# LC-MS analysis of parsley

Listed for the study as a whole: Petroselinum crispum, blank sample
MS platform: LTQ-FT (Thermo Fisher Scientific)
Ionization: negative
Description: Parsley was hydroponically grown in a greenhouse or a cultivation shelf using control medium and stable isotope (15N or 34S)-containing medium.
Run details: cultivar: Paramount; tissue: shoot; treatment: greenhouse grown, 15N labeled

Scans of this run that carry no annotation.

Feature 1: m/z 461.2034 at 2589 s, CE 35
{"mz": [367.1672,329.1500,293.1521,235.0109,191.1029,233.0814,161.0154,148.9417,251.1188,311.1862,131.0961,443.4295,178.9248,158.8808,220.8026,143.0371,215.0763,415.2638,275.1535,144.9520], "RelativeIntensity": [999,764,291,290,158,150,148,125,31,19,18,17,15,15,13,13,12,12,12,11]}

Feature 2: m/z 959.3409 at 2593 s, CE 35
{"mz": [941.2121,899.5061,605.2115,797.4804,545.2889,783.2601,711.6399,546.7047,767.5672,563.4225,910.6462,915.4604,877.5150,639.5255,530.7941,646.3803,616.5544,931.4343,843.6988,869.5788,799.8954,735.4149,927.3649,855.5050,929.3605,871.3455], "RelativeIntensity": [999,884,490,478,419,336,321,282,256,248,206,187,178,172,161,137,134,129,129,120,95,94,85,77,68,68]}

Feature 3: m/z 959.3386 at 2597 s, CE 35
{"mz": [941.2701,783.4927,915.2761,343.3401,833.1559,585.2069,641.1583,797.0844,881.4485,837.2650,457.1198,717.3625,827.6119,627.4463,553.5106,751.4627,899.2502,519.4581,425.1544], "RelativeIntensity": [999,603,536,459,241,209,203,198,140,132,102,82,82,80,70,56,50,50,50]}

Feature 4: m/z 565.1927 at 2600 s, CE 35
{"mz": [339.1629,327.1704,356.8516,355.8652,505.0894,519.2397,518.3044,547.4759,324.2809,546.8373], "RelativeIntensity": [999,641,158,36,26,25,23,18,14,11]}

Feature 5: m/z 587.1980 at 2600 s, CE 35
{"mz": [431.2251,413.2502,449.1722,173.0969,569.1719,305.0507,347.2161,543.2525,293.1789,299.1361,417.1163,377.2886], "RelativeIntensity": [999,542,207,117,30,22,18,15,14,14,13,12]}

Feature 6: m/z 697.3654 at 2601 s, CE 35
{"mz": [679.3300,521.3387,678.3559,359.3529,637.3843,503.4432,341.2948,617.5012,652.8294,567.1495,661.4972,653.4348,337.2035,579.3641,534.9158,591.5145,561.4092,635.1913,535.5485,577.4416,665.5446,435.3041,269.2850,510.2707,405.2023,517.4072,667.5600,498.9017], "RelativeIntensity": [999,326,231,181,118,115,114,94,72,68,53,42,39,34,29,27,21,19,19,16,15,15,15,14,14,13,11,11]}

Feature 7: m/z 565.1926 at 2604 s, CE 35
{"mz": [339.2690,327.1863,356.7438,518.4888,324.1230,505.1268,207.1005,519.2320], "RelativeIntensity": [999,659,181,35,20,19,17,12]}

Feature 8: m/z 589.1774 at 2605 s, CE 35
{"mz": [432.2486,431.1523,414.2358,433.2948,413.1758,415.2732,450.1714,173.0573,571.3155,417.2138,543.2210,559.0895,451.2880,545.2604,447.2697,449.3447,515.0700,544.1487,529.4377,540.1072,174.0622,527.0497,467.3414,570.3397,457.2028,399.1743,561.4573,513.1331], "RelativeIntensity": [999,474,465,416,255,245,147,140,125,100,91,84,84,82,69,56,47,41,41,40,39,37,36,36,27,24,22,22]}

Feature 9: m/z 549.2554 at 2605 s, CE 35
{"mz": [503.1749,531.1884,311.0534,487.1176,489.3891,530.1420,507.2463,387.1934,488.3522,220.8649], "RelativeIntensity": [999,73,48,27,21,15,14,12,12,11]}

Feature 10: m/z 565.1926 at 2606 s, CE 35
{"mz": [340.1888,328.2650,339.1622,327.1521,547.5002,357.4170,548.2962,505.4820,358.1488,356.1751,228.0792,207.1491,389.2463,523.2711,337.3087,508.7154,485.7110,492.1545,519.3710,433.3292,367.4160,521.3084,385.1665,363.2112,487.7514,507.3022,506.4507,536.5687], "RelativeIntensity": [999,573,565,489,372,182,166,142,111,57,56,52,49,46,41,32,31,29,27,25,25,25,24,23,20,18,18,17]}

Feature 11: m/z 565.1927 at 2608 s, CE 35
{"mz": [339.2481,327.2261,356.6983,356.0532,505.0816,518.2321,518.9361,207.0198], "RelativeIntensity": [999,616,145,34,19,16,16,11]}

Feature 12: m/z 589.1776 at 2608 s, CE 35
{"mz": [432.1868,433.1812,414.2122,417.0384,431.1215,413.1360,571.3466,545.1959,543.1766,173.0933,451.3022,415.1983,449.3708,383.2554,515.2583,527.2852,450.1223,447.2219,399.1429,559.3141,384.9726,175.1836,301.1832,544.0545,531.6951,487.3082,429.1940,174.0349], "RelativeIntensity": [999,924,625,436,419,408,401,309,276,270,247,178,162,136,126,110,99,90,88,84,71,70,63,62,62,57,53,53]}

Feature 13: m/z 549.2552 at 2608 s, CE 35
{"mz": [503.2460,310.9491,531.3201,487.2671,530.4134,507.3152], "RelativeIntensity": [999,37,16,12,12,11]}

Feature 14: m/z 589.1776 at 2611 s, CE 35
{"mz": [432.3292,433.3093,571.4178,543.1204,431.0789,545.2394,415.1505,414.1257,301.1005,450.3339,413.1694,417.2319,529.3448,447.2970,449.4460,451.2980,389.1818,499.1805,481.2574,235.2701,559.5212,419.4820,513.4162,418.1877,570.7975,215.0603,375.3265,517.5060], "RelativeIntensity": [999,583,543,490,478,475,404,399,387,374,349,306,276,265,198,187,161,148,147,114,113,111,111,111,99,98,95,92]}

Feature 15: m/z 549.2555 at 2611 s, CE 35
{"mz": [503.1589,531.3653,311.0203,530.2314,489.1956,488.3146,507.3962,505.2693], "RelativeIntensity": [999,55,33,23,21,18,17,15]}

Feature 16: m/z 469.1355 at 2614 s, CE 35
{"mz": [325.1764,367.1644,160.9846,425.1682,305.0885,407.1139,163.0968], "RelativeIntensity": [999,124,79,31,24,20,14]}

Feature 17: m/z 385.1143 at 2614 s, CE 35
{"mz": [267.0479,249.1541], "RelativeIntensity": [999,81]}

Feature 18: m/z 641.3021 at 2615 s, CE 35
{"mz": [465.3771,623.4222,447.3604,579.3960,581.5076,622.3009,405.3683,580.9075,605.3090], "RelativeIntensity": [999,150,56,54,46,20,17,15,11]}

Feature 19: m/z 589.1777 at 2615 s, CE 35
{"mz": [573.2260,547.2634,415.2346,531.2243,459.4230,545.3653,507.2337,429.3402,335.0146,555.0397,390.1093,543.4630,529.2231,303.0278,565.2575,470.2288,413.1709,397.2429,217.1877,402.4126,516.9536,445.0931,411.4976,337.1997,503.2260,547.9464,246.2725,385.3892], "RelativeIntensity": [999,532,192,108,107,100,95,86,78,64,62,50,49,44,43,42,42,40,34,32,29,26,24,24,24,20,19,17]}

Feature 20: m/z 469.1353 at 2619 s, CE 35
{"mz": [325.0843,367.1113,161.0150,305.2157,425.2641,407.2137,163.0763,203.0599], "RelativeIntensity": [999,133,64,33,29,21,16,12]}

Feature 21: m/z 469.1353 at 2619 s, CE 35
{"mz": [326.1588,325.1562,368.1814,161.0326,367.1907,305.0964,306.2880,162.1600,408.1028,324.2580,163.0309,425.9696,323.1766], "RelativeIntensity": [999,684,169,91,61,33,30,26,23,19,15,15,11]}

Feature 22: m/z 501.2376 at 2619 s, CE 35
{"mz": [483.2597,467.3375,485.3379,381.3672], "RelativeIntensity": [999,43,26,19]}

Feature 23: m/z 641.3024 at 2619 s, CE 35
{"mz": [465.3625,623.3286,579.3405,581.2467,447.3229,405.3712,302.1047,561.3090,622.1562,301.1221], "RelativeIntensity": [999,184,72,62,54,20,14,13,13,12]}

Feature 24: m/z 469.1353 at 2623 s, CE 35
{"mz": [325.1169,367.1011,161.0624,305.2219,425.1138,162.9730,407.1506], "RelativeIntensity": [999,114,74,36,27,21,16]}

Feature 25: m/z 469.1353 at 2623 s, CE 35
{"mz": [326.1251,325.2215,368.1927,161.0291,367.1389,408.2778,163.1194,426.2294,162.0456,305.1362,203.0824,306.0931,424.1045,158.9320,410.1916], "RelativeIntensity": [999,637,101,64,45,42,37,30,28,17,17,13,11,10,10]}

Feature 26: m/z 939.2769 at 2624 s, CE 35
{"mz": [763.3044,777.4374,921.5439,512.4098,549.3279,679.0641,699.4830,915.1664,573.6486,831.2453,717.0671,515.5018,841.5787,775.3566,493.1429,799.5016,286.8333,879.4170,610.3533,753.2776,554.8646,818.8490,815.6973], "RelativeIntensity": [999,849,620,541,369,320,291,282,256,254,252,235,220,218,201,187,170,168,168,168,151,135,134]}

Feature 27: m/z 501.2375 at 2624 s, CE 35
{"mz": [483.2573,467.2508,485.2625,381.2689], "RelativeIntensity": [999,48,24,23]}

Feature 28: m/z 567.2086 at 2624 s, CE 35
{"mz": [549.4443,520.7175,340.1783,405.3345,387.2023,359.1653,519.1339,341.2305,521.5291,507.1606,519.8329,479.2734,433.0944,357.1197,325.1763,329.1299,328.4034,531.2333,477.3069,445.3971,523.1031,476.7028,404.2834,548.4159,511.2572,415.2191,348.7145,375.3282], "RelativeIntensity": [999,663,546,517,508,474,444,440,434,407,382,340,310,301,297,292,276,266,265,250,226,208,197,189,185,179,162,158]}

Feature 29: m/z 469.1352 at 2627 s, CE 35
{"mz": [325.0751,326.0950,367.1236,161.0196,305.1453,425.1878,368.1104,407.1156,163.0382,426.1358,203.0240], "RelativeIntensity": [999,319,116,79,41,33,33,24,21,10,10]}

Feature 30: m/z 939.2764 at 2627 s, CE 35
{"mz": [909.4666,921.1982,911.1422,758.9940,745.3508,917.1044,863.3248,461.3859,895.3713,623.6776,774.9363,781.4786,907.4650,819.1501,605.2537,637.1573,763.3487,449.3641,757.6663,893.2947], "RelativeIntensity": [999,693,461,400,399,381,370,370,366,312,310,238,237,221,209,209,193,193,178,178]}

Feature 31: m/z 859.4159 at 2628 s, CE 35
{"mz": [841.3714,683.3841,840.4304,521.3910,682.4686,823.3411,697.3871,829.4866,520.5597,681.4751,359.3295,799.4269,701.2515,397.1569,503.4644,797.3546,609.1945,723.4678,679.4075,737.2903,779.4089,798.5209,753.2372,842.5897,665.0772,822.2856,741.1938,519.4267], "RelativeIntensity": [999,329,228,180,76,64,61,59,51,49,48,45,34,31,28,28,26,26,24,23,21,20,17,17,16,12,12,10]}

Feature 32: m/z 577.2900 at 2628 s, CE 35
{"mz": [513.4250,531.0562,461.2274,413.2734,431.1379,559.3624,489.3104,533.2781,415.4731,535.1863,530.1995,517.5480,541.4339,471.3633,539.5779,299.1450,401.2567,538.2164,417.1577,411.3930,439.2369,516.9399,432.9280,379.3877,249.1006,540.4092,309.0161,547.5115], "RelativeIntensity": [999,709,193,148,138,125,67,50,44,37,35,32,31,31,30,29,28,26,23,23,23,22,21,21,20,20,18,16]}

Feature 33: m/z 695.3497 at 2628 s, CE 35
{"mz": [269.1974,677.3632,545.1843,563.2307,519.3497,403.2455,651.4276,635.3031,431.2584,533.1890,433.2131,443.2110,659.3547,501.2684,339.3139,311.2050,575.1811,650.7108,357.2448,253.1168,647.1505,321.3240,331.1076,509.1747,605.1735,577.4542,615.5189,271.1126], "RelativeIntensity": [999,834,304,246,218,184,140,134,127,118,93,68,65,64,59,53,44,44,43,37,35,34,33,32,32,30,30,28]}

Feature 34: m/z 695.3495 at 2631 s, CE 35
{"mz": [269.0636,677.4348,545.1738,563.2449,651.3032,519.2164,431.2491,443.2116,311.1403,676.8164,635.2836,357.3481,339.2460,403.2822,501.3491,433.1475,575.2588,615.3514,546.1553,331.0762,533.1877,659.4094,401.2364,473.1259,253.2257,321.2242,665.3774,271.1679], "RelativeIntensity": [999,281,256,230,116,109,80,74,59,46,46,45,35,33,32,30,29,22,22,19,18,17,17,16,15,15,13,12]}

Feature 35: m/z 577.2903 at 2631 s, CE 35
{"mz": [513.3918,531.1149,517.1229,413.1506,461.1833,532.9991,559.2977,397.2752,447.4246,431.0293,529.4195,515.2571,439.1664,455.2935,489.3629,373.1588,517.7624,547.3195,415.2473,473.3594,399.3927,535.1490,295.2215,363.2132,471.4039,543.3179,387.4192,453.1987], "RelativeIntensity": [999,612,138,129,112,92,81,68,66,58,57,42,36,36,29,28,26,25,25,24,22,22,16,16,15,14,13,11]}

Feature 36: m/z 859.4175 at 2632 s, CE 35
{"mz": [841.3846,683.4151,840.3298,521.4676,682.6831,681.5903,829.4833,359.4122,797.3671,799.4792,520.6420,823.4070,503.4483,779.5972,828.6334,679.4245,519.3452,697.4112,737.3810,665.4805,815.0422,842.2888,358.3307,701.3058,811.5165,551.3104], "RelativeIntensity": [999,345,225,153,105,57,54,54,51,51,49,44,39,37,27,25,25,23,23,22,18,16,14,13,11,10]}

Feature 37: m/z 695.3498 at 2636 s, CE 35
{"mz": [269.0240,677.4396,545.3249,563.1645,443.1230,431.2623,575.2086,311.0485,519.3870,651.3967,635.3410,501.3094,339.3103,615.4559,676.7461,269.9983,357.3502,321.2549,401.1628,473.2594,532.9736,224.9809,650.7758], "RelativeIntensity": [999,191,176,167,86,46,44,40,39,32,27,26,21,19,18,16,15,14,14,12,11,10,10]}

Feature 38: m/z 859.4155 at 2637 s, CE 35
{"mz": [841.3912,840.3998,683.4924,521.3713,682.5004,359.3276,520.4236,829.5277,823.4823,681.3760,797.0596,519.3728,737.3691,799.4808,828.4336,679.4609,697.4496,779.4316,665.5181,822.4775,503.4415,798.5273,507.2238,552.3547,723.4178,551.4402,680.3694,358.4236], "RelativeIntensity": [999,387,380,199,163,67,59,55,51,47,46,39,38,35,33,33,32,30,29,29,25,23,20,17,17,15,14,14]}

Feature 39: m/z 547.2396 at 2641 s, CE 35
{"mz": [503.1887,310.9522,529.2901,487.2649,505.2427,500.5669,293.0661,371.1674,501.3047,220.7793,385.2155], "RelativeIntensity": [999,206,56,42,32,29,20,14,12,11,10]}

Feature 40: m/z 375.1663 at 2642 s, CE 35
{"mz": [345.1281,331.4044,329.1752,347.2196,357.1976,213.1036,201.1770,327.2809,337.2987,309.1360,311.1031,136.9377,173.0851,295.0534,157.1569,297.2126,313.1391,181.2138,179.2032,359.1703,269.0372], "RelativeIntensity": [999,724,593,492,472,451,410,395,375,255,245,205,203,164,155,154,153,134,132,125,104]}

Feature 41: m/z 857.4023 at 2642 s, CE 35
{"mz": [839.3147,681.4342,519.3234,551.3320,827.3329,357.3069,797.2812,507.3369,821.4068,695.1483,579.4091,813.3015,663.4058,501.2947,677.5438,794.9952,777.4792,679.4178,335.0251,840.2085,795.6960,739.3974,735.2783,537.3889,483.4109,453.1527,339.3604], "RelativeIntensity": [999,356,216,138,127,102,78,51,45,38,37,37,35,34,31,30,25,25,22,21,18,18,14,12,12,11,11]}

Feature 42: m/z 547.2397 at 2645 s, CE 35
{"mz": [310.9794,503.1888,293.0890,220.8208,529.2567,487.1163,500.1026,501.1458,371.1826,191.0382,160.8595,251.0928,415.0338,385.3609,337.1546,429.3528,193.0783,528.3123], "RelativeIntensity": [999,662,129,88,51,48,39,39,33,27,25,25,15,14,14,13,12,11]}

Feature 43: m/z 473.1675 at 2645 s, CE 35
{"mz": [293.1262,233.0089,179.0747,164.0516,191.0633,399.2033,149.0230,427.1557,268.9784,417.1928,455.2232,223.1945,429.1439,413.2327], "RelativeIntensity": [999,291,216,95,83,65,35,27,26,23,23,15,13,12]}

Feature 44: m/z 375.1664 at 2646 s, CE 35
{"mz": [345.3422,357.2693,343.1998,327.1488,337.2549,329.0507,173.1958,169.1575,347.3328,186.9142,199.2357,325.3895,220.0950,323.2746,253.2384,185.0735,360.3918,200.8651], "RelativeIntensity": [999,989,894,870,686,666,609,436,430,406,403,362,285,270,197,182,159,152]}

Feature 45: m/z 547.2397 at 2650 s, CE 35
{"mz": [310.9743,503.1652,293.1265,220.8292,500.7734,191.0228,250.9219,160.9464,529.2123,275.1034,371.2861,192.9626,323.1785], "RelativeIntensity": [999,154,135,82,47,36,33,25,24,16,14,11,10]}

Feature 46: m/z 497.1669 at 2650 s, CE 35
{"mz": [162.9870,479.1408,333.1221,189.1151,273.1418,171.0014,195.0651,325.1888,177.0553,237.1120,231.0807,315.1369,453.4036,152.9851,219.1622,213.0093,255.0989,303.1945,437.2609,359.0004,150.9705,451.3877,452.6922], "RelativeIntensity": [999,686,659,262,172,148,122,102,92,86,76,59,50,44,41,33,31,30,30,20,20,18,11]}

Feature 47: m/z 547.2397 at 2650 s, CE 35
{"mz": [529.2061,371.1906,505.4114,487.2944,503.3016,310.9756,530.2608,415.2183,372.3133,504.2554,488.2878,325.3662,387.4554,469.4917,209.2160,293.0041,485.1133,443.1842,506.2539,421.0482,194.9691,511.0356,276.9453,163.0565,526.4460,444.0917,323.1464,217.1051], "RelativeIntensity": [999,719,605,487,445,271,250,247,240,209,193,187,184,162,152,140,138,133,132,112,97,96,96,94,90,80,80,79]}

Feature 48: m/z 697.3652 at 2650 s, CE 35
{"mz": [679.4273,521.4166,678.4647,503.3586,359.3550,269.1495,637.4489,341.3365,270.0876,546.1920,617.4979,520.3645,575.3962,667.4963,664.3840,653.1479,561.1917,564.2002,661.4682,666.3798,432.3297,502.2700,565.1936,547.1920,431.1974,433.3402,577.2521,579.5392], "RelativeIntensity": [999,495,349,293,182,141,126,110,104,91,85,64,58,52,51,46,44,42,42,37,35,34,27,26,24,24,23,23]}

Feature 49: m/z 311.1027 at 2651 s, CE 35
{"mz": [283.1472,146.9249,296.1873,293.1620,268.0833,267.1573,269.0027,251.1009,213.1065,279.3157,276.9124,284.2702,217.1184,143.0422,257.1251,295.1891,148.8685,242.0168,275.1436,238.0379,247.1476,237.2551,231.1151], "RelativeIntensity": [999,316,119,91,64,53,47,32,27,27,24,19,19,18,18,16,16,15,14,13,12,11,11]}

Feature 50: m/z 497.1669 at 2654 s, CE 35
{"mz": [162.9538,479.2162,333.1915,189.1139,273.0393,195.1217,171.1154,237.0921,177.0091,219.0329,325.1176,315.1508,231.0811,212.9395,437.1129,153.1017,151.0678,255.1276,453.3033,451.0475,209.1443,185.1407,419.2157], "RelativeIntensity": [999,665,662,196,166,132,112,102,98,81,72,72,60,40,35,30,29,26,20,19,13,11,10]}

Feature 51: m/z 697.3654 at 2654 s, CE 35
{"mz": [679.4681,521.3845,678.3251,503.4675,359.3775,637.4156,341.3159,269.1031,653.1675,664.0764,617.5482,616.7646,575.2264,661.4326,666.3520,660.3847,502.7809,546.3464,270.0353,561.4702,520.2361,535.1824,636.4334,667.4446,577.2918,431.2689,485.4278,339.3466], "RelativeIntensity": [999,342,269,228,139,106,91,71,63,52,47,45,43,43,33,31,31,30,29,27,26,25,23,22,22,20,18,17]}
